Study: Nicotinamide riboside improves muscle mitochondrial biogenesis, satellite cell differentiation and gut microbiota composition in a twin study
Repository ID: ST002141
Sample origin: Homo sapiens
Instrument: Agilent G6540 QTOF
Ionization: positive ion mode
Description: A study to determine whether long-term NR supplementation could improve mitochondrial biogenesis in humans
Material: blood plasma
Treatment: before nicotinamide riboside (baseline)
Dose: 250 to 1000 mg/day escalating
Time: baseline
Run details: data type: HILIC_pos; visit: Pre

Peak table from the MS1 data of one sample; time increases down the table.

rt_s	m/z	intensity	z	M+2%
741	153.102	4.7e2	-	-
741	115.086	4.5e2	-	-
741	211.089	4.4e2	-	-
741	196.127	5.1e2	-	-
741	149.070	5.0e2	-	-
741	256.229	3.8e2	-	-
741	373.279	3.8e2	-	-
742	181.170	6.3e2	-	-
742	133.078	6.0e2	-	-
742	121.089	4.7e2	-	-
742	228.228	5.8e2	-	-
742	100.112	4.0e2	-	-
742	707.489	3.9e2	-	-
742	164.144	3.9e2	-	-
743	366.376	7.2e2	-	-
743	394.316	6.4e2	-	-
743	218.078	4.7e2	-	-
743	107.070	4.3e2	-	-
743	296.234	3.9e2	-	-
743	208.166	3.8e2	-	-
744	242.222	9.1e2	-	-
744	359.095	4.3e2	-	-
745	256.175	4.2e2	-	-
746	230.176	5.3e2	-	-
746	604.386	1.4e3	-	-
746	211.172	4.7e2	-	-
747	498.400	5.7e2	-	-
747	300.200	4.4e2	-	-
747	280.236	3.7e2	-	-
